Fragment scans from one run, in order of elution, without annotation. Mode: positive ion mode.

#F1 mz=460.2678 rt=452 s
mz = 77.8891; intensity = 27 / mz = 99.0956; intensity = 29
mz = 119.0857; intensity = 999 / mz = 120.0901; intensity = 134
mz = 135.0806; intensity = 221 / mz = 136.0862; intensity = 34
mz = 209.8717; intensity = 30 / mz = 239.0833; intensity = 29
mz = 248.9742; intensity = 28 / mz = 415.2169; intensity = 31

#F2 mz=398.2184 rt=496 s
mz = 118.9689; intensity = 375 / mz = 147.0128; intensity = 279
mz = 160.9924; intensity = 369 / mz = 175.0060; intensity = 695
mz = 176.9879; intensity = 999 / mz = 179.0038; intensity = 483
mz = 181.0007; intensity = 265 / mz = 187.0082; intensity = 279
mz = 191.0009; intensity = 905 / mz = 193.0013; intensity = 430
mz = 333.1726; intensity = 922 / mz = 334.1764; intensity = 598
mz = 335.1714; intensity = 505 / mz = 351.1843; intensity = 667
mz = 352.1869; intensity = 439 / mz = 353.1803; intensity = 427
mz = 369.2010; intensity = 279 / mz = 370.2025; intensity = 302

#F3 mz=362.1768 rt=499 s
mz = 89.0608; intensity = 55 / mz = 90.9780; intensity = 58
mz = 95.0867; intensity = 25 / mz = 97.1025; intensity = 25
mz = 149.0252; intensity = 110 / mz = 173.0820; intensity = 43
mz = 217.1101; intensity = 26 / mz = 255.8967; intensity = 31
mz = 321.1559; intensity = 101 / mz = 321.2436; intensity = 35
mz = 339.1251; intensity = 59 / mz = 339.1617; intensity = 999
mz = 340.1636; intensity = 280 / mz = 341.1673; intensity = 30

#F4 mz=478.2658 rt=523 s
mz = 90.9780; intensity = 35 / mz = 98.9846; intensity = 999
mz = 106.0515; intensity = 31 / mz = 111.0452; intensity = 35
mz = 136.0325; intensity = 36 / mz = 155.0723; intensity = 366
mz = 173.0823; intensity = 42 / mz = 200.2384; intensity = 111
mz = 353.8822; intensity = 42 / mz = 411.1690; intensity = 52
mz = 433.2146; intensity = 364

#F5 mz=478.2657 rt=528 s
mz = 90.9780; intensity = 68 / mz = 98.9845; intensity = 999
mz = 155.0725; intensity = 529 / mz = 173.0824; intensity = 64
mz = 183.2067; intensity = 52 / mz = 200.2392; intensity = 76
mz = 242.2869; intensity = 63 / mz = 433.2073; intensity = 466
mz = 472.8790; intensity = 60

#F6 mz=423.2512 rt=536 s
mz = 116.9722; intensity = 272 / mz = 116.9846; intensity = 210
mz = 158.9950; intensity = 265 / mz = 173.0107; intensity = 461
mz = 174.9924; intensity = 642 / mz = 177.0080; intensity = 414
mz = 185.0106; intensity = 209 / mz = 187.0290; intensity = 209
mz = 189.0056; intensity = 857 / mz = 191.0038; intensity = 271
mz = 203.0212; intensity = 304 / mz = 341.1982; intensity = 280
mz = 359.2089; intensity = 999 / mz = 360.2118; intensity = 241
mz = 361.2040; intensity = 303 / mz = 377.2196; intensity = 621
mz = 379.2154; intensity = 225 / mz = 395.2300; intensity = 203

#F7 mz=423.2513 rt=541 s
mz = 116.9721; intensity = 286 / mz = 116.9846; intensity = 204
mz = 145.0177; intensity = 197 / mz = 158.9971; intensity = 260
mz = 173.0107; intensity = 447 / mz = 174.9901; intensity = 679
mz = 177.0080; intensity = 413 / mz = 181.0522; intensity = 196
mz = 187.0290; intensity = 224 / mz = 189.0056; intensity = 769
mz = 203.0242; intensity = 274 / mz = 341.1982; intensity = 278
mz = 359.2088; intensity = 999 / mz = 360.2130; intensity = 216
mz = 361.2043; intensity = 319 / mz = 377.2197; intensity = 638
mz = 379.2144; intensity = 205 / mz = 395.2293; intensity = 218

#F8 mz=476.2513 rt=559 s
mz = 87.0925; intensity = 75 / mz = 90.9777; intensity = 179
mz = 98.9846; intensity = 812 / mz = 111.0452; intensity = 76
mz = 155.0701; intensity = 791 / mz = 156.0756; intensity = 54
mz = 173.0833; intensity = 74 / mz = 200.2372; intensity = 999
mz = 201.2437; intensity = 226 / mz = 201.9621; intensity = 49
mz = 217.1086; intensity = 63 / mz = 242.2878; intensity = 55
mz = 329.2466; intensity = 49 / mz = 347.1827; intensity = 69
mz = 377.4648; intensity = 50 / mz = 431.3524; intensity = 67
mz = 433.2068; intensity = 614 / mz = 434.2153; intensity = 98

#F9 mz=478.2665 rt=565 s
mz = 98.9846; intensity = 999 / mz = 112.0887; intensity = 45
mz = 119.1328; intensity = 47 / mz = 155.0723; intensity = 209
mz = 173.0828; intensity = 59 / mz = 200.2232; intensity = 66
mz = 200.2376; intensity = 392 / mz = 225.1177; intensity = 44
mz = 242.2874; intensity = 66 / mz = 262.9958; intensity = 51
mz = 343.2304; intensity = 50 / mz = 391.2325; intensity = 57
mz = 433.2133; intensity = 110 / mz = 454.4385; intensity = 49

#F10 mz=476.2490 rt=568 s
mz = 87.0932; intensity = 29 / mz = 93.0692; intensity = 23
mz = 98.9854; intensity = 85 / mz = 111.0453; intensity = 56
mz = 134.9241; intensity = 23 / mz = 155.0703; intensity = 460
mz = 156.0743; intensity = 24 / mz = 173.0696; intensity = 28
mz = 173.0834; intensity = 134 / mz = 200.2374; intensity = 999
mz = 200.9489; intensity = 24 / mz = 201.2440; intensity = 203
mz = 217.1110; intensity = 147 / mz = 299.7444; intensity = 26
mz = 389.1813; intensity = 28 / mz = 433.2059; intensity = 403
mz = 434.2145; intensity = 45 / mz = 461.6541; intensity = 25

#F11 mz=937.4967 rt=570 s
mz = 87.0450; intensity = 26 / mz = 89.0602; intensity = 111
mz = 91.0581; intensity = 37 / mz = 95.0171; intensity = 31
mz = 103.0757; intensity = 999 / mz = 104.0802; intensity = 70
mz = 107.0531; intensity = 24 / mz = 117.0922; intensity = 18
mz = 133.0869; intensity = 29 / mz = 147.0488; intensity = 58
mz = 147.1014; intensity = 227 / mz = 169.0366; intensity = 17
mz = 225.0463; intensity = 74 / mz = 227.0242; intensity = 26
mz = 297.0520; intensity = 16 / mz = 299.0634; intensity = 45
mz = 419.0027; intensity = 20 / mz = 447.3510; intensity = 26

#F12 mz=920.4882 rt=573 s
mz = 87.0450; intensity = 23 / mz = 89.0611; intensity = 117
mz = 91.0583; intensity = 26 / mz = 95.0173; intensity = 79
mz = 95.8585; intensity = 16 / mz = 103.0757; intensity = 999
mz = 104.0798; intensity = 35 / mz = 133.0876; intensity = 79
mz = 147.0487; intensity = 108 / mz = 147.1036; intensity = 167
mz = 167.0569; intensity = 57 / mz = 169.0359; intensity = 26
mz = 225.0462; intensity = 81 / mz = 227.0227; intensity = 20
mz = 270.3202; intensity = 21 / mz = 299.0655; intensity = 38
mz = 359.0322; intensity = 28 / mz = 385.7393; intensity = 18

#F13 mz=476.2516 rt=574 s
mz = 85.0769; intensity = 32 / mz = 87.0929; intensity = 35
mz = 98.9850; intensity = 34 / mz = 111.0451; intensity = 57
mz = 155.0723; intensity = 469 / mz = 156.0741; intensity = 32
mz = 156.8373; intensity = 25 / mz = 173.0825; intensity = 103
mz = 200.2370; intensity = 999 / mz = 201.2409; intensity = 281
mz = 217.1085; intensity = 44 / mz = 389.1846; intensity = 29
mz = 433.2062; intensity = 463 / mz = 434.2170; intensity = 42

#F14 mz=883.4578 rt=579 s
mz = 87.0449; intensity = 22 / mz = 89.0602; intensity = 111
mz = 95.0174; intensity = 81 / mz = 103.0757; intensity = 999
mz = 104.0792; intensity = 47 / mz = 111.8792; intensity = 13
mz = 117.0923; intensity = 22 / mz = 133.0876; intensity = 88
mz = 147.0489; intensity = 76 / mz = 147.1014; intensity = 209
mz = 169.0365; intensity = 20 / mz = 225.0449; intensity = 31
mz = 285.0133; intensity = 18 / mz = 299.0634; intensity = 17
mz = 359.0356; intensity = 20 / mz = 407.2291; intensity = 17
mz = 492.5746; intensity = 15 / mz = 831.7415; intensity = 17

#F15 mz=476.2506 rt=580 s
mz = 80.0583; intensity = 21 / mz = 83.0506; intensity = 29
mz = 85.0773; intensity = 45 / mz = 94.0824; intensity = 27
mz = 98.9846; intensity = 629 / mz = 103.0764; intensity = 28
mz = 111.0447; intensity = 31 / mz = 112.0886; intensity = 24
mz = 116.9950; intensity = 25 / mz = 155.0702; intensity = 501
mz = 173.0831; intensity = 151 / mz = 200.2373; intensity = 999
mz = 201.2433; intensity = 175 / mz = 217.1081; intensity = 78
mz = 389.1869; intensity = 44 / mz = 433.2062; intensity = 354
mz = 434.2139; intensity = 46

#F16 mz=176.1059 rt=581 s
mz = 82.0531; intensity = 322 / mz = 93.0452; intensity = 89
mz = 94.0530; intensity = 150 / mz = 95.0608; intensity = 224
mz = 108.0684; intensity = 83 / mz = 110.0715; intensity = 69
mz = 120.0557; intensity = 65 / mz = 122.0714; intensity = 63
mz = 134.0713; intensity = 550 / mz = 135.0670; intensity = 131
mz = 135.0791; intensity = 999 / mz = 136.0743; intensity = 73
mz = 136.0862; intensity = 159 / mz = 137.0822; intensity = 71
mz = 149.0820; intensity = 60 / mz = 153.0895; intensity = 64
mz = 161.0820; intensity = 91 / mz = 176.1059; intensity = 610

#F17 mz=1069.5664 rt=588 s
mz = 87.0453; intensity = 50 / mz = 89.0602; intensity = 119
mz = 91.0586; intensity = 22 / mz = 91.9284; intensity = 16
mz = 95.0162; intensity = 86 / mz = 103.0757; intensity = 999
mz = 104.0802; intensity = 51 / mz = 117.0924; intensity = 18
mz = 133.0858; intensity = 83 / mz = 147.0488; intensity = 64
mz = 147.1016; intensity = 221 / mz = 148.1064; intensity = 27
mz = 189.0961; intensity = 16 / mz = 225.0466; intensity = 59
mz = 237.0821; intensity = 24 / mz = 299.0652; intensity = 22
mz = 344.9810; intensity = 17 / mz = 359.0317; intensity = 16

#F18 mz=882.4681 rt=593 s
mz = 87.0452; intensity = 33 / mz = 89.0604; intensity = 128
mz = 91.0583; intensity = 27 / mz = 95.0165; intensity = 102
mz = 103.0757; intensity = 999 / mz = 104.0799; intensity = 28
mz = 133.0876; intensity = 59 / mz = 147.0492; intensity = 75
mz = 147.1035; intensity = 170 / mz = 155.0717; intensity = 18
mz = 191.0756; intensity = 16 / mz = 225.0461; intensity = 67
mz = 285.0134; intensity = 21 / mz = 299.0637; intensity = 29
mz = 344.9836; intensity = 20 / mz = 359.0326; intensity = 18
mz = 517.9764; intensity = 17 / mz = 589.7064; intensity = 17

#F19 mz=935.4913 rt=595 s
mz = 87.0454; intensity = 49 / mz = 89.0602; intensity = 139
mz = 91.0588; intensity = 55 / mz = 95.0174; intensity = 88
mz = 103.0757; intensity = 999 / mz = 104.0799; intensity = 47
mz = 133.0861; intensity = 82 / mz = 145.0689; intensity = 16
mz = 147.0493; intensity = 77 / mz = 147.1014; intensity = 185
mz = 148.1060; intensity = 17 / mz = 165.1148; intensity = 16
mz = 195.0534; intensity = 19 / mz = 225.0457; intensity = 46
mz = 270.3189; intensity = 17 / mz = 285.0132; intensity = 16
mz = 299.0666; intensity = 57 / mz = 447.3505; intensity = 21

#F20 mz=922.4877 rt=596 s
mz = 87.0453; intensity = 45 / mz = 89.0601; intensity = 150
mz = 91.0587; intensity = 44 / mz = 95.0163; intensity = 89
mz = 103.0757; intensity = 999 / mz = 104.0803; intensity = 52
mz = 117.0925; intensity = 18 / mz = 133.0860; intensity = 89
mz = 145.0691; intensity = 25 / mz = 147.0471; intensity = 75
mz = 147.1013; intensity = 211 / mz = 167.0569; intensity = 20
mz = 195.0521; intensity = 33 / mz = 225.0464; intensity = 61
mz = 227.0239; intensity = 31 / mz = 270.3195; intensity = 66
mz = 285.0118; intensity = 25 / mz = 299.0670; intensity = 57

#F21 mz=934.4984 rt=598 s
mz = 87.0452; intensity = 24 / mz = 89.0602; intensity = 125
mz = 91.0587; intensity = 54 / mz = 95.0173; intensity = 74
mz = 103.0757; intensity = 999 / mz = 104.0803; intensity = 57
mz = 117.0922; intensity = 45 / mz = 133.0875; intensity = 62
mz = 145.0698; intensity = 21 / mz = 147.0473; intensity = 76
mz = 147.1013; intensity = 178 / mz = 167.0564; intensity = 26
mz = 195.0531; intensity = 22 / mz = 225.0473; intensity = 48
mz = 270.3157; intensity = 93 / mz = 271.3233; intensity = 49
mz = 285.0128; intensity = 20 / mz = 299.0673; intensity = 58

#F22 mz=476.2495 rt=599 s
mz = 83.0504; intensity = 20 / mz = 85.0771; intensity = 24
mz = 87.0927; intensity = 17 / mz = 98.9853; intensity = 30
mz = 116.1442; intensity = 14 / mz = 129.0351; intensity = 16
mz = 130.1603; intensity = 23 / mz = 155.0704; intensity = 229
mz = 173.0826; intensity = 55 / mz = 188.0939; intensity = 13
mz = 200.2371; intensity = 999 / mz = 201.2407; intensity = 200
mz = 217.1083; intensity = 39 / mz = 375.9958; intensity = 14
mz = 389.1845; intensity = 21 / mz = 395.4779; intensity = 14
mz = 433.2066; intensity = 170 / mz = 434.2179; intensity = 29

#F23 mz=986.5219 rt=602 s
mz = 87.0452; intensity = 27 / mz = 89.0611; intensity = 120
mz = 91.0585; intensity = 30 / mz = 95.0173; intensity = 83
mz = 103.0757; intensity = 999 / mz = 104.0799; intensity = 51
mz = 110.0733; intensity = 16 / mz = 117.0921; intensity = 22
mz = 133.0877; intensity = 60 / mz = 145.0706; intensity = 16
mz = 147.0492; intensity = 57 / mz = 147.1013; intensity = 166
mz = 148.1063; intensity = 15 / mz = 167.0572; intensity = 25
mz = 189.0969; intensity = 18 / mz = 225.0466; intensity = 78
mz = 227.0231; intensity = 19 / mz = 299.0653; intensity = 25

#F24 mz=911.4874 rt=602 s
mz = 87.0450; intensity = 36 / mz = 89.0602; intensity = 139
mz = 91.0584; intensity = 27 / mz = 95.0163; intensity = 86
mz = 103.0757; intensity = 999 / mz = 104.0803; intensity = 56
mz = 117.0922; intensity = 22 / mz = 133.0875; intensity = 60
mz = 145.0699; intensity = 23 / mz = 147.0490; intensity = 65
mz = 147.1015; intensity = 234 / mz = 167.0568; intensity = 28
mz = 191.0751; intensity = 23 / mz = 195.0528; intensity = 21
mz = 225.0450; intensity = 29 / mz = 227.0250; intensity = 22
mz = 299.0644; intensity = 26 / mz = 447.3527; intensity = 23

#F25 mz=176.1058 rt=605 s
mz = 82.0531; intensity = 315 / mz = 93.0452; intensity = 90
mz = 94.0530; intensity = 173 / mz = 95.0608; intensity = 229
mz = 108.0685; intensity = 90 / mz = 109.0765; intensity = 44
mz = 110.0715; intensity = 65 / mz = 120.0558; intensity = 62
mz = 122.0714; intensity = 59 / mz = 134.0713; intensity = 546
mz = 135.0791; intensity = 999 / mz = 136.0742; intensity = 69
mz = 136.0861; intensity = 156 / mz = 137.0821; intensity = 55
mz = 149.0823; intensity = 50 / mz = 153.0895; intensity = 64
mz = 161.0820; intensity = 87 / mz = 176.1058; intensity = 593

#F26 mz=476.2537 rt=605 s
mz = 85.0771; intensity = 14 / mz = 87.0930; intensity = 15
mz = 98.9855; intensity = 28 / mz = 111.0452; intensity = 24
mz = 116.1448; intensity = 22 / mz = 130.1604; intensity = 15
mz = 149.0836; intensity = 14 / mz = 155.0702; intensity = 235
mz = 173.0829; intensity = 61 / mz = 200.2371; intensity = 999
mz = 201.2407; intensity = 248 / mz = 217.1092; intensity = 20
mz = 319.3718; intensity = 16 / mz = 433.2068; intensity = 131
mz = 434.2172; intensity = 30

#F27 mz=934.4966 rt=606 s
mz = 87.0450; intensity = 22 / mz = 89.0601; intensity = 117
mz = 91.0587; intensity = 52 / mz = 95.0173; intensity = 83
mz = 103.0757; intensity = 999 / mz = 104.0792; intensity = 70
mz = 117.0918; intensity = 27 / mz = 133.0864; intensity = 31
mz = 145.0694; intensity = 15 / mz = 147.0491; intensity = 70
mz = 147.1015; intensity = 187 / mz = 177.1138; intensity = 15
mz = 191.0752; intensity = 15 / mz = 209.1405; intensity = 14
mz = 225.0429; intensity = 87 / mz = 270.3151; intensity = 107
mz = 271.3241; intensity = 48 / mz = 299.0669; intensity = 43

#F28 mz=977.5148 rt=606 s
mz = 87.0453; intensity = 36 / mz = 89.0611; intensity = 101
mz = 91.0588; intensity = 36 / mz = 95.0164; intensity = 78
mz = 103.0757; intensity = 999 / mz = 104.0802; intensity = 49
mz = 107.0534; intensity = 15 / mz = 133.0875; intensity = 47
mz = 145.0691; intensity = 19 / mz = 147.0491; intensity = 76
mz = 147.1034; intensity = 165 / mz = 167.0567; intensity = 13
mz = 191.0756; intensity = 14 / mz = 195.0525; intensity = 15
mz = 225.0464; intensity = 56 / mz = 227.0236; intensity = 28
mz = 299.0667; intensity = 42 / mz = 359.0321; intensity = 16

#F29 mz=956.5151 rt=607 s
mz = 87.0452; intensity = 23 / mz = 89.0602; intensity = 105
mz = 91.0586; intensity = 42 / mz = 95.0171; intensity = 46
mz = 103.0757; intensity = 999 / mz = 104.0802; intensity = 57
mz = 115.0767; intensity = 15 / mz = 117.0926; intensity = 24
mz = 133.0879; intensity = 59 / mz = 147.0493; intensity = 59
mz = 147.1016; intensity = 158 / mz = 167.0574; intensity = 25
mz = 225.0465; intensity = 66 / mz = 227.0247; intensity = 17
mz = 237.0823; intensity = 16 / mz = 285.0128; intensity = 15
mz = 299.0669; intensity = 50 / mz = 415.0463; intensity = 14

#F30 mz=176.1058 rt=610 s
mz = 82.0531; intensity = 321 / mz = 93.0451; intensity = 89
mz = 94.0530; intensity = 173 / mz = 95.0608; intensity = 234
mz = 108.0685; intensity = 94 / mz = 109.0766; intensity = 49
mz = 110.0716; intensity = 62 / mz = 120.0557; intensity = 72
mz = 122.0714; intensity = 68 / mz = 134.0713; intensity = 576
mz = 135.0791; intensity = 999 / mz = 136.0742; intensity = 75
mz = 136.0862; intensity = 159 / mz = 137.0822; intensity = 70
mz = 149.0819; intensity = 58 / mz = 153.0895; intensity = 67
mz = 161.0820; intensity = 95 / mz = 176.1057; intensity = 556

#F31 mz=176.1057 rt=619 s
mz = 82.0531; intensity = 286 / mz = 83.0609; intensity = 36
mz = 93.0452; intensity = 76 / mz = 94.0530; intensity = 148
mz = 95.0608; intensity = 203 / mz = 108.0685; intensity = 88
mz = 110.0714; intensity = 51 / mz = 120.0557; intensity = 61
mz = 122.0714; intensity = 46 / mz = 134.0713; intensity = 531
mz = 135.0791; intensity = 999 / mz = 136.0740; intensity = 65
mz = 136.0858; intensity = 129 / mz = 137.0820; intensity = 55
mz = 149.0821; intensity = 44 / mz = 153.0895; intensity = 72
mz = 161.0820; intensity = 82 / mz = 176.1057; intensity = 579

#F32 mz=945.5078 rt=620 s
mz = 87.0449; intensity = 23 / mz = 89.0612; intensity = 110
mz = 91.0585; intensity = 20 / mz = 95.0173; intensity = 83
mz = 103.0757; intensity = 999 / mz = 104.0800; intensity = 55
mz = 120.0576; intensity = 15 / mz = 133.0874; intensity = 52
mz = 145.0690; intensity = 17 / mz = 147.0490; intensity = 82
mz = 147.1015; intensity = 180 / mz = 191.0758; intensity = 20
mz = 225.0453; intensity = 51 / mz = 251.8430; intensity = 16
mz = 299.0668; intensity = 23 / mz = 344.9786; intensity = 17
mz = 359.0300; intensity = 41 / mz = 447.3517; intensity = 21

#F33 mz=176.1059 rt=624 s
mz = 82.0531; intensity = 315 / mz = 83.0609; intensity = 42
mz = 93.0452; intensity = 82 / mz = 94.0530; intensity = 143
mz = 95.0608; intensity = 218 / mz = 108.0684; intensity = 86
mz = 110.0715; intensity = 63 / mz = 120.0557; intensity = 62
mz = 122.0714; intensity = 57 / mz = 134.0713; intensity = 532
mz = 135.0791; intensity = 999 / mz = 136.0743; intensity = 94
mz = 136.0863; intensity = 165 / mz = 137.0821; intensity = 70
mz = 149.0822; intensity = 56 / mz = 153.0894; intensity = 66
mz = 161.0820; intensity = 84 / mz = 176.1057; intensity = 634

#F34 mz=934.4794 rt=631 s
mz = 87.0451; intensity = 28 / mz = 89.0611; intensity = 92
mz = 91.0584; intensity = 22 / mz = 95.0173; intensity = 56
mz = 103.0757; intensity = 999 / mz = 104.0797; intensity = 18
mz = 133.0871; intensity = 69 / mz = 147.0488; intensity = 74
mz = 147.1017; intensity = 156 / mz = 159.0436; intensity = 15
mz = 164.0421; intensity = 15 / mz = 199.8841; intensity = 14
mz = 225.0448; intensity = 37 / mz = 270.3153; intensity = 199
mz = 271.3239; intensity = 67 / mz = 300.0686; intensity = 23
mz = 596.7250; intensity = 16 / mz = 610.1332; intensity = 20

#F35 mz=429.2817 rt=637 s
mz = 89.0607; intensity = 36 / mz = 90.9771; intensity = 298
mz = 97.8713; intensity = 15 / mz = 103.0765; intensity = 29
mz = 110.0726; intensity = 19 / mz = 111.0450; intensity = 22
mz = 112.0877; intensity = 17 / mz = 149.0249; intensity = 21
mz = 155.0719; intensity = 34 / mz = 158.9524; intensity = 27
mz = 158.9661; intensity = 168 / mz = 200.2403; intensity = 78
mz = 226.9518; intensity = 127 / mz = 311.2142; intensity = 16
mz = 427.0414; intensity = 21 / mz = 429.2813; intensity = 999

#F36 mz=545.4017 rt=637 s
mz = 85.0771; intensity = 18 / mz = 112.0885; intensity = 43
mz = 114.1043; intensity = 51 / mz = 116.1447; intensity = 15
mz = 200.2371; intensity = 999 / mz = 201.2404; intensity = 167
mz = 270.3151; intensity = 172 / mz = 271.3236; intensity = 39
mz = 343.2272; intensity = 15

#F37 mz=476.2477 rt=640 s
mz = 83.9797; intensity = 16 / mz = 85.0771; intensity = 20
mz = 111.0452; intensity = 21 / mz = 116.1448; intensity = 18
mz = 130.1613; intensity = 24 / mz = 155.0701; intensity = 334
mz = 156.0749; intensity = 24 / mz = 173.0825; intensity = 73
mz = 200.2371; intensity = 999 / mz = 201.2405; intensity = 240
mz = 204.1345; intensity = 21 / mz = 217.1106; intensity = 80
mz = 243.1815; intensity = 18 / mz = 243.9929; intensity = 18
mz = 389.1862; intensity = 24 / mz = 433.2063; intensity = 149

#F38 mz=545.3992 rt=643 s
mz = 85.0771; intensity = 13 / mz = 112.0883; intensity = 35
mz = 114.1039; intensity = 26 / mz = 116.1449; intensity = 29
mz = 200.2115; intensity = 36 / mz = 200.2371; intensity = 999
mz = 201.2405; intensity = 172 / mz = 270.3156; intensity = 162
mz = 271.3237; intensity = 31

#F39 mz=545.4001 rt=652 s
mz = 90.9778; intensity = 12 / mz = 116.1449; intensity = 22
mz = 200.2371; intensity = 999 / mz = 201.2406; intensity = 146
mz = 270.2886; intensity = 13 / mz = 270.3152; intensity = 228
mz = 271.3183; intensity = 55

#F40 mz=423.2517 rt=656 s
mz = 116.9735; intensity = 544 / mz = 116.9859; intensity = 229
mz = 145.0177; intensity = 262 / mz = 158.9974; intensity = 311
mz = 173.0129; intensity = 482 / mz = 174.9904; intensity = 691
mz = 176.9883; intensity = 258 / mz = 177.0058; intensity = 479
mz = 189.0057; intensity = 999 / mz = 195.0707; intensity = 240
mz = 203.0241; intensity = 296 / mz = 328.8252; intensity = 254
mz = 341.2042; intensity = 302 / mz = 359.2077; intensity = 912
mz = 360.2170; intensity = 335 / mz = 361.2120; intensity = 347
mz = 377.2193; intensity = 816 / mz = 378.2280; intensity = 229

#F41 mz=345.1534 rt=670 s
mz = 80.0357; intensity = 27 / mz = 84.9609; intensity = 73
mz = 109.9221; intensity = 27 / mz = 155.0701; intensity = 230
mz = 173.0833; intensity = 149 / mz = 208.8848; intensity = 55
mz = 215.8139; intensity = 35 / mz = 217.1094; intensity = 65
mz = 226.8959; intensity = 38 / mz = 253.8824; intensity = 93
mz = 336.8517; intensity = 42 / mz = 345.1517; intensity = 999

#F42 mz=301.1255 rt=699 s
mz = 84.9606; intensity = 41 / mz = 119.8752; intensity = 35
mz = 160.8165; intensity = 43 / mz = 195.8971; intensity = 44
mz = 206.8899; intensity = 59 / mz = 213.9088; intensity = 49
mz = 224.9005; intensity = 90 / mz = 251.8895; intensity = 376
mz = 254.8523; intensity = 160 / mz = 254.8904; intensity = 60
mz = 256.8542; intensity = 49 / mz = 256.8919; intensity = 41
mz = 261.8823; intensity = 43 / mz = 267.8998; intensity = 79
mz = 269.8550; intensity = 80 / mz = 277.8683; intensity = 61
mz = 297.8479; intensity = 49 / mz = 301.1253; intensity = 999

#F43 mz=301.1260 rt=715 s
mz = 102.1141; intensity = 37 / mz = 118.1265; intensity = 34
mz = 135.1708; intensity = 34 / mz = 224.9011; intensity = 50
mz = 225.8670; intensity = 42 / mz = 251.8873; intensity = 119
mz = 254.8520; intensity = 62 / mz = 256.8521; intensity = 47
mz = 269.8551; intensity = 50 / mz = 277.0824; intensity = 41
mz = 301.1254; intensity = 999

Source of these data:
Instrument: Q Exactive
Preparation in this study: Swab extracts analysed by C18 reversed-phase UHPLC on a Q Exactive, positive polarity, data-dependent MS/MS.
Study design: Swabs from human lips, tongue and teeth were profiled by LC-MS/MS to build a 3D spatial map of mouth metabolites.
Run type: standard
Method: C18 RP-UHPLC, Q Exactive, positive mode
Study: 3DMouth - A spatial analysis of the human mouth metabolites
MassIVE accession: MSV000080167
